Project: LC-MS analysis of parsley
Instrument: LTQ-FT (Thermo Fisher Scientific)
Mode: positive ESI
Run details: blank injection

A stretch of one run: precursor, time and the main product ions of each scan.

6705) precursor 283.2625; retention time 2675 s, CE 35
| m/z | Height |
| ----- | ----- |
| 94.9755 | 17 |
| 106.9212 | 7 |
| 108.8864 | 14 |
| 120.9806 | 9 |
| 122.9278 | 6 |
| 135.0716 | 16 |
| 149.0980 | 11 |
| 151.0582 | 5 |
| 163.2139 | 6 |
| 165.0989 | 7 |
| 191.1554 | 5 |
| 205.1134 | 6 |
| 209.1870 | 11 |
| 213.0680 | 5 |
| 225.1632 | 9 |
| 237.1955 | 5 |
| 247.2008 | 35 |
| 265.1234 | 100 |

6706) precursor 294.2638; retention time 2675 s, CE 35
| m/z | Height |
| ----- | ----- |
| 123.0348 | 4 |
| 173.0387 | 3 |
| 249.1179 | 100 |
| 253.0662 | 3 |
| 276.0760 | 10 |
| 277.0250 | 6 |

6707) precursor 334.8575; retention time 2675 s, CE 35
| m/z | Height |
| ----- | ----- |
| 96.9391 | 9 |
| 131.9874 | 6 |
| 134.9887 | 6 |
| 170.2210 | 8 |
| 183.0202 | 8 |
| 219.0486 | 12 |
| 226.9539 | 6 |
| 253.1851 | 15 |
| 271.0815 | 100 |
| 284.9957 | 12 |
| 288.9299 | 94 |
| 292.9300 | 16 |
| 293.9794 | 9 |
| 299.0414 | 43 |
| 313.8204 | 13 |
| 316.1910 | 41 |
| 317.0126 | 98 |
| 318.3907 | 11 |

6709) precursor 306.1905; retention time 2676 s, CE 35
| m/z | Height |
| ----- | ----- |
| 97.1201 | 14 |
| 111.0657 | 11 |
| 125.0580 | 7 |
| 141.1115 | 10 |
| 143.0308 | 10 |
| 168.8879 | 7 |
| 179.2026 | 6 |
| 214.9537 | 7 |
| 242.8389 | 58 |
| 247.1080 | 14 |
| 260.1537 | 40 |
| 260.9683 | 19 |
| 265.0138 | 38 |
| 271.1194 | 17 |
| 275.1453 | 7 |
| 275.9738 | 6 |
| 288.2528 | 73 |
| 289.0404 | 100 |

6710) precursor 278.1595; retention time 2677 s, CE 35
| m/z | Height |
| ----- | ----- |
| 115.1337 | 9 |
| 119.9704 | 4 |
| 124.9742 | 4 |
| 136.1190 | 7 |
| 142.9888 | 7 |
| 148.8790 | 5 |
| 169.0083 | 9 |
| 187.9071 | 4 |
| 191.0875 | 5 |
| 204.0471 | 8 |
| 214.8708 | 13 |
| 232.0988 | 9 |
| 234.1031 | 16 |
| 236.2668 | 94 |
| 237.0422 | 35 |
| 254.9599 | 8 |
| 260.0508 | 100 |
| 260.9731 | 16 |

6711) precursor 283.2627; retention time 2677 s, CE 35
| m/z | Height |
| ----- | ----- |
| 83.0786 | 7 |
| 94.9615 | 23 |
| 108.9627 | 13 |
| 110.9201 | 6 |
| 121.0111 | 10 |
| 123.1090 | 14 |
| 135.0590 | 22 |
| 149.0727 | 17 |
| 151.0186 | 6 |
| 163.0893 | 9 |
| 165.2094 | 9 |
| 169.0300 | 6 |
| 177.1848 | 7 |
| 237.1089 | 13 |
| 241.2750 | 14 |
| 247.1994 | 45 |
| 265.3056 | 100 |
| 267.0875 | 6 |

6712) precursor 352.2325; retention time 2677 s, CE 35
| m/z | Height |
| ----- | ----- |
| 113.0277 | 5 |
| 123.0605 | 14 |
| 131.0941 | 24 |
| 136.9869 | 4 |
| 141.0491 | 19 |
| 169.1718 | 5 |
| 195.1247 | 9 |
| 268.0407 | 7 |
| 270.9698 | 7 |
| 288.8141 | 18 |
| 294.1247 | 10 |
| 307.1200 | 22 |
| 311.1798 | 19 |
| 313.1906 | 8 |
| 331.9553 | 31 |
| 334.0277 | 100 |
| 335.2664 | 32 |
| 338.3974 | 6 |

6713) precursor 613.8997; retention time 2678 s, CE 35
| m/z | Height |
| ----- | ----- |
| 221.1697 | 19 |
| 347.3866 | 42 |
| 358.4101 | 41 |
| 560.3954 | 100 |
| 571.1412 | 74 |
| 588.0616 | 77 |
| 595.4110 | 33 |
| 596.0115 | 23 |

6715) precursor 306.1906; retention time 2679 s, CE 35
| m/z | Height |
| ----- | ----- |
| 97.0513 | 20 |
| 143.0312 | 14 |
| 165.1420 | 17 |
| 166.1805 | 9 |
| 168.9408 | 13 |
| 218.0751 | 10 |
| 231.9982 | 25 |
| 241.7684 | 31 |
| 243.0816 | 26 |
| 248.2099 | 7 |
| 260.3276 | 13 |
| 261.0316 | 8 |
| 265.1526 | 9 |
| 282.9455 | 8 |
| 286.6870 | 12 |
| 287.9063 | 52 |
| 288.9228 | 100 |
| 296.7494 | 8 |

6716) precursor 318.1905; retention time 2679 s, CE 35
| m/z | Height |
| ----- | ----- |
| 154.9096 | 5 |
| 168.8605 | 11 |
| 178.9784 | 6 |
| 237.1160 | 6 |
| 240.8717 | 7 |
| 254.8474 | 33 |
| 259.1054 | 10 |
| 261.2384 | 7 |
| 262.2100 | 4 |
| 272.9725 | 28 |
| 276.3224 | 15 |
| 283.2441 | 5 |
| 287.3524 | 5 |
| 290.1894 | 3 |
| 293.7509 | 4 |
| 300.8024 | 100 |
| 310.0811 | 4 |
| 312.3539 | 4 |

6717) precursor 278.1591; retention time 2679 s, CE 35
| m/z | Height |
| ----- | ----- |
| 87.0359 | 9 |
| 116.0276 | 10 |
| 201.1103 | 15 |
| 203.8926 | 12 |
| 205.8400 | 10 |
| 214.9814 | 22 |
| 221.0038 | 9 |
| 226.8751 | 9 |
| 232.0832 | 15 |
| 234.9690 | 46 |
| 236.2289 | 64 |
| 237.1422 | 19 |
| 241.8641 | 28 |
| 242.8437 | 100 |
| 247.1732 | 10 |
| 250.9722 | 8 |
| 260.1537 | 91 |
| 260.8884 | 59 |

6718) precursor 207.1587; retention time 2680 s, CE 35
| m/z | Height |
| ----- | ----- |
| 88.9260 | 21 |
| 133.0722 | 47 |
| 145.0067 | 29 |
| 151.0367 | 100 |
| 189.1319 | 7 |

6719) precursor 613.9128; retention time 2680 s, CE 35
| m/z | Height |
| ----- | ----- |
| 264.0614 | 70 |
| 397.2072 | 29 |
| 425.2664 | 35 |
| 479.4753 | 16 |
| 511.4963 | 75 |
| 554.6541 | 100 |
| 555.8151 | 27 |
| 567.3655 | 59 |
| 573.2043 | 61 |
| 578.4603 | 85 |
| 595.9971 | 20 |
| 605.7226 | 44 |

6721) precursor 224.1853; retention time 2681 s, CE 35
| m/z | Height |
| ----- | ----- |
| 182.8223 | 71 |
| 206.1004 | 6 |
| 207.1048 | 100 |
| 208.1204 | 9 |

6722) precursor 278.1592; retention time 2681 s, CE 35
| m/z | Height |
| ----- | ----- |
| 115.0413 | 8 |
| 168.8824 | 6 |
| 178.1794 | 16 |
| 182.0263 | 8 |
| 184.2184 | 8 |
| 186.8259 | 15 |
| 188.0526 | 19 |
| 200.8560 | 20 |
| 204.0664 | 13 |
| 214.9366 | 14 |
| 218.1857 | 10 |
| 219.2364 | 5 |
| 233.2682 | 24 |
| 233.9948 | 8 |
| 243.0573 | 80 |
| 249.9070 | 14 |
| 260.2057 | 100 |
| 261.1826 | 10 |

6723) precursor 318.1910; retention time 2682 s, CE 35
| m/z | Height |
| ----- | ----- |
| 137.0082 | 11 |
| 140.9197 | 17 |
| 168.9199 | 17 |
| 171.9861 | 15 |
| 201.0036 | 15 |
| 215.1394 | 10 |
| 236.7785 | 13 |
| 254.2802 | 21 |
| 254.9612 | 42 |
| 258.0344 | 10 |
| 269.1588 | 15 |
| 273.2057 | 81 |
| 276.9646 | 41 |
| 283.0806 | 24 |
| 290.9412 | 13 |
| 299.2795 | 22 |
| 300.2339 | 96 |
| 300.9954 | 100 |

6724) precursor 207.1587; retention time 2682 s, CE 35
| m/z | Height |
| ----- | ----- |
| 88.9927 | 22 |
| 132.9979 | 52 |
| 145.0860 | 31 |
| 150.9931 | 100 |
| 189.1538 | 12 |

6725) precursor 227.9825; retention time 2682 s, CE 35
| m/z | Height |
| ----- | ----- |
| 168.9234 | 4 |
| 170.0225 | 5 |
| 186.8557 | 100 |
| 191.1989 | 3 |
| 209.1613 | 5 |
| 210.0099 | 11 |

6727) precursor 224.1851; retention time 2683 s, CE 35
| m/z | Height |
| ----- | ----- |
| 182.9544 | 77 |
| 200.7805 | 4 |
| 206.1003 | 8 |
| 207.0724 | 100 |
| 208.0901 | 11 |

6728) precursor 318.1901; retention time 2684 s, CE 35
| m/z | Height |
| ----- | ----- |
| 123.0624 | 13 |
| 137.0251 | 10 |
| 148.1536 | 11 |
| 237.0960 | 19 |
| 254.9449 | 70 |
| 257.2733 | 11 |
| 258.2595 | 21 |
| 260.9061 | 13 |
| 261.8667 | 11 |
| 272.2754 | 9 |
| 273.0371 | 21 |
| 275.9839 | 8 |
| 276.9035 | 27 |
| 283.0696 | 88 |
| 287.0432 | 15 |
| 291.0978 | 8 |
| 300.3641 | 96 |
| 301.1424 | 100 |

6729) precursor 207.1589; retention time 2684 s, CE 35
| m/z | Height |
| ----- | ----- |
| 88.9103 | 25 |
| 133.0311 | 50 |
| 145.0379 | 32 |
| 151.0569 | 100 |
| 165.8843 | 4 |
| 189.1488 | 10 |

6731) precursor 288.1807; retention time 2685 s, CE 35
| m/z | Height |
| ----- | ----- |
| 122.9682 | 13 |
| 129.1241 | 10 |
| 174.9083 | 38 |
| 177.0394 | 43 |
| 193.8603 | 13 |
| 201.2422 | 10 |
| 204.1004 | 11 |
| 213.9893 | 10 |
| 225.2043 | 50 |
| 242.1538 | 56 |
| 243.0443 | 51 |
| 245.0343 | 20 |
| 246.9793 | 70 |
| 248.0507 | 13 |
| 254.2745 | 10 |
| 270.0562 | 100 |
| 270.9998 | 65 |
| 272.1970 | 10 |

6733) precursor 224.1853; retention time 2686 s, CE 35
| m/z | Height |
| ----- | ----- |
| 182.9701 | 72 |
| 200.8424 | 3 |
| 206.1093 | 6 |
| 207.0820 | 100 |
| 208.0494 | 8 |

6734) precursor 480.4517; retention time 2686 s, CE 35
| m/z | Height |
| ----- | ----- |
| 230.0308 | 20 |
| 286.2421 | 37 |
| 299.3391 | 14 |
| 318.1722 | 15 |
| 321.1101 | 12 |
| 322.2714 | 16 |
| 362.0958 | 23 |
| 365.3078 | 14 |
| 374.8893 | 29 |
| 399.0954 | 32 |
| 421.3066 | 16 |
| 425.1250 | 40 |
| 437.1395 | 42 |
| 438.9478 | 34 |
| 442.1248 | 18 |
| 456.0826 | 100 |
| 462.2811 | 81 |
| 463.2627 | 27 |

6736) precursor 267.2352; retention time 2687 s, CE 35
| m/z | Height |
| ----- | ----- |
| 108.8851 | 11 |
| 111.1004 | 6 |
| 122.9167 | 13 |
| 163.1251 | 7 |
| 179.2077 | 20 |
| 205.1694 | 7 |
| 207.1282 | 6 |
| 209.0723 | 45 |
| 211.0078 | 19 |
| 221.1040 | 8 |
| 223.2049 | 6 |
| 225.2545 | 13 |
| 231.1694 | 22 |
| 234.9307 | 38 |
| 239.1193 | 10 |
| 249.0659 | 100 |
| 250.1652 | 17 |
| 251.0675 | 14 |

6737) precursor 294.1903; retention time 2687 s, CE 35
| m/z | Height |
| ----- | ----- |
| 100.8811 | 4 |
| 230.9115 | 8 |
| 249.0891 | 100 |
| 276.1835 | 11 |
| 277.1224 | 5 |

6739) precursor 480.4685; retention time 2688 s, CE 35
| m/z | Height |
| ----- | ----- |
| 139.0036 | 6 |
| 234.7582 | 5 |
| 369.2804 | 12 |
| 371.2177 | 12 |
| 389.7634 | 6 |
| 406.1284 | 8 |
| 407.0820 | 17 |
| 416.8258 | 9 |
| 420.1106 | 16 |
| 422.0175 | 12 |
| 429.4422 | 18 |
| 431.8632 | 6 |
| 435.2552 | 15 |
| 437.1501 | 9 |
| 442.1512 | 8 |
| 444.2086 | 29 |
| 462.1112 | 100 |
| 464.2688 | 15 |

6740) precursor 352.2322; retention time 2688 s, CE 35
| m/z | Height |
| ----- | ----- |
| 123.0076 | 18 |
| 130.9637 | 30 |
| 140.0828 | 4 |
| 141.0863 | 8 |
| 155.1101 | 5 |
| 169.0581 | 3 |
| 280.7537 | 5 |
| 289.3026 | 9 |
| 304.0132 | 3 |
| 310.7767 | 7 |
| 324.8792 | 9 |
| 328.9662 | 16 |
| 334.2325 | 100 |

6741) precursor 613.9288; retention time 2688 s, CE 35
| m/z | Height |
| ----- | ----- |
| 269.2453 | 29 |
| 282.8032 | 43 |
| 430.1447 | 31 |
| 499.4308 | 46 |
| 546.1119 | 65 |
| 585.5306 | 68 |
| 595.7768 | 100 |
| 598.0565 | 66 |

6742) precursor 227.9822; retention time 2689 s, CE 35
| m/z | Height |
| ----- | ----- |
| 186.8851 | 100 |
| 191.1069 | 7 |
| 209.1728 | 7 |
| 210.1210 | 7 |
| 211.1502 | 4 |

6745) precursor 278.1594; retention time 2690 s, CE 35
| m/z | Height |
| ----- | ----- |
| 149.0211 | 27 |
| 167.0440 | 3 |
| 204.9120 | 100 |
| 221.2702 | 5 |
| 261.1490 | 15 |

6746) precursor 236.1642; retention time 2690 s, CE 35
| m/z | Height |
| ----- | ----- |
| 151.0158 | 7 |
| 166.1037 | 100 |
| 221.1714 | 3 |

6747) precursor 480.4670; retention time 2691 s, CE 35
| m/z | Height |
| ----- | ----- |
| 204.0421 | 14 |
| 209.9202 | 15 |
| 311.1805 | 39 |
| 326.0414 | 15 |
| 327.3622 | 52 |
| 330.9613 | 62 |
| 333.2782 | 33 |
| 399.4404 | 13 |
| 423.4272 | 16 |
| 433.7592 | 78 |
| 434.9180 | 52 |
| 438.9851 | 13 |
| 444.6597 | 72 |
| 457.1758 | 58 |
| 458.2455 | 50 |
| 462.2752 | 100 |
| 463.1973 | 80 |
| 464.4249 | 15 |

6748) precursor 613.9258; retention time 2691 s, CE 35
| m/z | Height |
| ----- | ----- |
| 323.2331 | 42 |
| 356.2239 | 72 |
| 357.1923 | 72 |
| 370.8511 | 100 |
| 456.5074 | 57 |
| 498.5742 | 33 |
| 524.2537 | 55 |
| 568.1370 | 79 |
| 595.8005 | 45 |
| 597.3284 | 76 |

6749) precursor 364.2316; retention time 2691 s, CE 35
| m/z | Height |
| ----- | ----- |
| 109.0356 | 18 |
| 114.9464 | 19 |
| 118.8990 | 10 |
| 123.0270 | 38 |
| 141.0549 | 12 |
| 164.1051 | 12 |
| 169.1199 | 85 |
| 182.8535 | 10 |
| 241.2803 | 16 |
| 243.2355 | 16 |
| 251.1248 | 44 |
| 264.1141 | 10 |
| 301.0079 | 56 |
| 319.0342 | 15 |
| 322.6688 | 10 |
| 346.1441 | 100 |
| 347.1478 | 29 |
| 355.7041 | 76 |

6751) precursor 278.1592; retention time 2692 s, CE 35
| m/z | Height |
| ----- | ----- |
| 149.0445 | 27 |
| 204.8175 | 100 |
| 238.1774 | 3 |
| 243.2976 | 4 |
| 261.2113 | 7 |

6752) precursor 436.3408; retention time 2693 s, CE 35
| m/z | Height |
| ----- | ----- |
| 390.3268 | 15 |
| 391.1329 | 100 |
| 418.2201 | 5 |
| 419.1252 | 7 |

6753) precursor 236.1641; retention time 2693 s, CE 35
| m/z | Height |
| ----- | ----- |
| 151.0713 | 8 |
| 165.9633 | 100 |
| 221.1535 | 3 |

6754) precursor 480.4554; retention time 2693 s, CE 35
| m/z | Height |
| ----- | ----- |
| 167.1113 | 20 |
| 179.2052 | 19 |
| 191.9547 | 29 |
| 213.1646 | 19 |
| 281.0854 | 35 |
| 283.2186 | 16 |
| 324.3850 | 16 |
| 373.9569 | 19 |
| 381.3594 | 18 |
| 399.2915 | 22 |
| 418.4043 | 17 |
| 443.2228 | 40 |
| 444.0799 | 41 |
| 445.0470 | 16 |
| 452.8985 | 35 |
| 462.1110 | 100 |
| 463.0844 | 69 |
| 464.1732 | 35 |

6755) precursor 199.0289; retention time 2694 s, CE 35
| m/z | Height |
| ----- | ----- |
| 66.9903 | 18 |
| 68.9657 | 48 |
| 71.9567 | 18 |
| 78.8977 | 20 |
| 81.0003 | 40 |
| 83.0026 | 100 |
| 92.9701 | 32 |
| 94.9886 | 43 |
| 97.0563 | 96 |
| 100.0479 | 37 |
| 107.0627 | 55 |
| 111.0889 | 50 |
| 114.0415 | 23 |
| 121.0496 | 41 |
| 125.1166 | 18 |
| 128.1136 | 31 |
| 157.9218 | 76 |
| 181.1474 | 50 |

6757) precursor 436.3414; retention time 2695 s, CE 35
| m/z | Height |
| ----- | ----- |
| 149.1227 | 4 |
| 279.1110 | 4 |
| 390.9872 | 100 |
| 419.0756 | 4 |

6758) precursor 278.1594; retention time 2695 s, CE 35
| m/z | Height |
| ----- | ----- |
| 148.9348 | 27 |
| 167.0528 | 11 |
| 204.8710 | 100 |
| 223.1628 | 3 |
| 243.1710 | 4 |
| 243.8345 | 3 |
| 261.0239 | 18 |

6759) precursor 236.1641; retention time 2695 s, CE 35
| m/z | Height |
| ----- | ----- |
| 150.9700 | 9 |
| 166.0143 | 100 |

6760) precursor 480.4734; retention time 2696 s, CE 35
| m/z | Height |
| ----- | ----- |
| 161.1567 | 6 |
| 204.2451 | 9 |
| 225.2568 | 5 |
| 252.1756 | 10 |
| 276.9912 | 9 |
| 333.9759 | 13 |
| 416.9683 | 17 |
| 427.0523 | 11 |
| 434.2149 | 20 |
| 436.4114 | 10 |
| 444.1404 | 7 |
| 446.9453 | 15 |
| 452.9209 | 12 |
| 462.2231 | 100 |
| 463.1384 | 46 |
| 471.3588 | 23 |

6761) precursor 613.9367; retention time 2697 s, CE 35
| m/z | Height |
| ----- | ----- |
| 282.2580 | 35 |
| 284.2851 | 20 |
| 416.4767 | 43 |
| 555.0435 | 100 |
| 556.6299 | 24 |
| 576.6390 | 57 |
| 578.0016 | 52 |
| 595.7972 | 34 |
| 596.8981 | 14 |

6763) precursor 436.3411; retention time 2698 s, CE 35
| m/z | Height |
| ----- | ----- |
| 148.9919 | 6 |
| 354.9677 | 3 |
| 391.1728 | 100 |
| 417.9308 | 7 |

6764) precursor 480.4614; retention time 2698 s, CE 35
| m/z | Height |
| ----- | ----- |
| 236.2930 | 9 |
| 334.7519 | 18 |
| 350.2772 | 16 |
| 356.3300 | 10 |
| 372.0980 | 11 |
| 379.1448 | 10 |
| 394.1441 | 16 |
| 394.9821 | 21 |
| 416.7381 | 30 |
| 423.2152 | 33 |
| 434.0937 | 15 |
| 435.8503 | 10 |
| 436.8015 | 12 |
| 444.8212 | 22 |
| 457.4738 | 11 |
| 462.2047 | 28 |
| 463.1752 | 100 |
| 463.9165 | 9 |

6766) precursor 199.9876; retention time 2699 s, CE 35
| m/z | Height |
| ----- | ----- |
| 158.9627 | 100 |

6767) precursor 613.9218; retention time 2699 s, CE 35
| m/z | Height |
| ----- | ----- |
| 282.3147 | 70 |
| 340.3929 | 41 |
| 503.3225 | 38 |
| 525.3907 | 51 |
| 553.1569 | 89 |
| 554.7515 | 21 |
| 566.2438 | 18 |
| 595.0349 | 43 |
| 596.0018 | 100 |
| 597.5121 | 29 |

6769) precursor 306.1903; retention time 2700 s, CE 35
| m/z | Height |
| ----- | ----- |
| 114.9153 | 19 |
| 124.9449 | 10 |
| 142.9620 | 13 |
| 165.1899 | 13 |
| 200.1405 | 6 |
| 214.9783 | 5 |
| 215.8790 | 7 |
| 232.2261 | 10 |
| 243.1167 | 30 |
| 253.1515 | 7 |
| 257.2393 | 14 |
| 260.0299 | 20 |
| 261.1238 | 7 |
| 265.0262 | 29 |
| 271.0730 | 13 |
| 288.0312 | 89 |
| 288.9657 | 100 |
| 298.2315 | 8 |

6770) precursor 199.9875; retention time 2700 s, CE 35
| m/z | Height |
| ----- | ----- |
| 158.8465 | 100 |
| 182.1244 | 4 |

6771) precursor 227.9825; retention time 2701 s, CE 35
| m/z | Height |
| ----- | ----- |
| 169.0901 | 5 |
| 186.9084 | 100 |
| 191.1911 | 3 |
| 210.2591 | 10 |
| 211.2111 | 5 |

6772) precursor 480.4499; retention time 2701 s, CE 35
| m/z | Height |
| ----- | ----- |
| 165.0627 | 11 |
| 166.9584 | 10 |
| 207.8755 | 16 |
| 218.2075 | 16 |
| 292.9363 | 26 |
| 379.3524 | 13 |
| 386.9009 | 21 |
| 418.6599 | 15 |
| 431.9331 | 17 |
| 435.3318 | 28 |
| 439.0630 | 8 |
| 442.6585 | 21 |
| 453.0676 | 9 |
| 462.1690 | 14 |
| 463.2177 | 100 |

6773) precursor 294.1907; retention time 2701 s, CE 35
| m/z | Height |
| ----- | ----- |
| 122.8303 | 4 |
| 180.9858 | 5 |
| 230.7396 | 12 |
| 249.1293 | 100 |
| 276.1072 | 14 |
| 277.1412 | 4 |

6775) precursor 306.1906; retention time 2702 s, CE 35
| m/z | Height |
| ----- | ----- |
| 96.9659 | 7 |
| 115.0039 | 7 |
| 124.8781 | 13 |
| 143.0075 | 21 |
| 169.1079 | 12 |
| 186.8750 | 7 |
| 193.1064 | 6 |
| 225.0654 | 6 |
| 232.0604 | 19 |
| 242.7802 | 95 |
| 247.1018 | 12 |
| 259.9990 | 11 |
| 260.8723 | 9 |
| 265.0533 | 23 |
| 270.9802 | 12 |
| 276.1536 | 6 |
| 288.1160 | 57 |
| 289.0733 | 100 |

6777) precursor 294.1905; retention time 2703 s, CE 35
| m/z | Height |
| ----- | ----- |
| 101.0524 | 4 |
| 172.9156 | 4 |
| 181.0180 | 4 |
| 249.0981 | 100 |
| 253.0095 | 7 |
| 276.1010 | 11 |

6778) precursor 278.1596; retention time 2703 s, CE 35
| m/z | Height |
| ----- | ----- |
| 101.0379 | 9 |
| 114.9412 | 10 |
| 125.0280 | 10 |
| 151.1370 | 14 |
| 187.0139 | 12 |
| 188.2201 | 8 |
| 215.1216 | 11 |
| 221.8525 | 14 |
| 232.0645 | 17 |
| 235.1794 | 21 |
| 236.2643 | 48 |
| 237.0358 | 59 |
| 242.7702 | 100 |
| 250.1021 | 19 |
| 251.2108 | 9 |
| 254.9927 | 13 |
| 260.0167 | 87 |
| 260.9602 | 18 |

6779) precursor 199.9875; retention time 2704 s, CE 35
| m/z | Height |
| ----- | ----- |
| 158.9426 | 100 |

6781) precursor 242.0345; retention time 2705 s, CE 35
| m/z | Height |
| ----- | ----- |
| 113.0133 | 23 |
| 120.9871 | 11 |
| 123.1248 | 16 |
| 128.1366 | 13 |
| 163.1104 | 12 |
| 167.0445 | 11 |
| 179.1312 | 9 |
| 185.1898 | 25 |
| 186.2122 | 5 |
| 187.2045 | 15 |
| 196.0783 | 12 |
| 201.0210 | 100 |
| 205.0691 | 28 |
| 213.2371 | 14 |
| 214.1621 | 18 |
| 223.1742 | 58 |
| 224.1511 | 57 |
| 225.0483 | 10 |

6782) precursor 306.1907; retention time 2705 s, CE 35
| m/z | Height |
| ----- | ----- |
| 96.9621 | 19 |
| 115.1016 | 14 |
| 143.0421 | 23 |
| 165.2085 | 26 |
| 167.0332 | 14 |
| 215.1311 | 12 |
| 217.1105 | 19 |
| 228.8197 | 20 |
| 231.9571 | 28 |
| 242.2513 | 19 |
| 243.0952 | 95 |
| 260.1414 | 45 |
| 260.9636 | 42 |
| 264.9426 | 100 |
| 275.7448 | 11 |
| 278.1205 | 26 |
| 289.1158 | 50 |
| 292.0488 | 15 |
